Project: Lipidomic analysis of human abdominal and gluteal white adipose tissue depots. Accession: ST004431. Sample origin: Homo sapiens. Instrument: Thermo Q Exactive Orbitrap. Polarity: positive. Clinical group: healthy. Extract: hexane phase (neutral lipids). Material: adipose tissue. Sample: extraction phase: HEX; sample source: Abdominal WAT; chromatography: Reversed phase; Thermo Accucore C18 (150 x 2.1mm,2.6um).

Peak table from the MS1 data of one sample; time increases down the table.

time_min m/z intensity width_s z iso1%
32.93 426.8026 1.1e5 16 - -
32.93 566.8303 1.1e5 16 - -
32.93 647.0112 8.7e4 25 - -
32.93 615.7260 8.5e4 65 - -
32.93 700.0434 7.6e4 38 - -
32.93 691.0375 7.4e4 38 - -
32.93 691.2381 7.3e4 33 - -
32.93 420.8350 6.7e4 14 - -
32.93 322.8267 6.5e4 16 - -
32.93 593.3791 6.4e4 52 2 79
32.93 572.7869 6.4e4 16 - -
32.93 717.4533 5.3e4 41 - -
32.93 735.0638 5.1e4 41 - -
32.93 700.2442 4.6e4 25 - -
32.93 752.8749 4.5e4 49 - -
32.98 262.8888 2.3e5 30 - -
32.98 430.8549 2.0e5 25 - -
32.98 278.9018 1.7e5 27 - -
32.98 498.8427 1.5e5 19 - -
32.98 404.8205 1.4e5 19 - -
32.98 382.8384 1.3e5 22 - -
32.98 352.8461 1.1e5 22 - -
32.98 504.7994 8.9e4 19 - -
32.98 637.7388 8.3e4 63 - -
32.98 608.2212 7.2e4 57 - -
32.98 615.5587 6.6e4 52 3 87
32.98 579.0377 6.5e4 19 - -
32.98 690.8356 6.5e4 25 - -
32.98 644.9097 6.4e4 63 3 90
32.98 600.7161 5.8e4 25 3 125
32.98 752.6756 5.6e4 108 - -
32.98 571.5329 5.5e4 16 - -
32.98 673.4276 5.4e4 33 - -
32.98 659.5854 5.4e4 30 3 81
32.98 510.7558 5.0e4 11 - -
32.98 655.6150 4.5e4 16 - -
32.98 666.9231 4.4e4 19 - -
33.03 436.8114 1.3e5 19 - -
33.03 622.8968 7.7e4 22 3 75
33.03 630.4018 7.7e4 41 - -
33.03 743.8695 7.1e4 19 - -
33.03 330.8637 6.5e4 22 - -
33.03 544.8364 6.3e4 16 - -
33.03 659.7524 5.8e4 63 - -
33.03 270.9719 5.5e4 22 - -
33.03 622.7293 4.9e4 60 3 151
33.03 538.8794 4.7e4 11 - -
33.03 378.8410 4.7e4 39 - -
33.03 717.8542 4.6e4 22 - -
33.03 735.4649 4.3e4 25 - -
33.03 339.2541 3.5e4 28 - -
33.07 368.8234 1.9e5 30 - -
33.07 402.9038 1.0e5 65 - -
33.07 420.7846 9.1e4 33 - -
33.07 476.8490 8.5e4 25 - -
33.07 645.0767 6.6e4 100 - -
33.07 566.7701 5.6e4 28 - -
33.07 628.8010 5.2e4 14 - -
33.07 482.8054 5.1e4 14 - -
33.07 870.2950 4.9e4 28 - -
33.07 571.7002 4.9e4 33 - -
33.07 414.8180 4.4e4 14 - -
33.07 550.7923 4.2e4 16 - -
33.07 793.6770 4.1e4 25 - -
33.12 346.8414 1.1e5 41 - -
33.12 408.8612 6.9e4 30 - -
33.12 726.4591 6.8e4 55 - -
33.12 630.2341 6.7e4 55 - -
33.12 586.3765 6.6e4 49 - -
33.12 498.7824 6.5e4 49 - -
33.12 708.8488 6.1e4 44 - -
33.12 470.8924 5.9e4 28 - -
33.12 608.0541 4.9e4 30 - -
33.12 341.8625 3.3e4 17 - -
33.12 447.8454 3.3e4 19 - -
33.16 652.2471 4.7e4 92 3 98
33.16 310.8532 3.6e4 25 - -
33.16 690.7715 3.1e4 22 - -
33.21 338.9119 6.2e4 57 - -
33.21 538.8158 4.9e4 86 - -
33.21 313.9113 4.7e4 57 - -
33.21 381.8994 4.4e4 30 - -
33.21 400.9302 3.7e4 22 - -
33.21 417.8482 3.6e4 25 - -
33.21 606.8065 3.5e4 33 - -
33.25 430.7942 1.2e5 57 - -
33.25 334.9158 1.2e5 76 - -
33.25 398.8029 6.6e4 41 - -
33.25 326.9860 6.5e4 65 - -
33.25 300.0250 6.3e4 63 - -
33.25 608.5557 5.2e4 47 - -
33.25 279.0331 3.8e4 28 - -
33.25 916.7982 3.7e4 89 - -
33.25 279.1963 3.6e4 52 - -
33.25 316.9295 3.5e4 27 - -
33.25 313.2018 3.4e4 49 - -
33.25 542.4080 3.0e4 55 - -
33.30 601.2180 6.1e4 44 - -
33.30 307.9549 5.1e4 63 - -
33.35 403.8331 5.8e4 54 - -
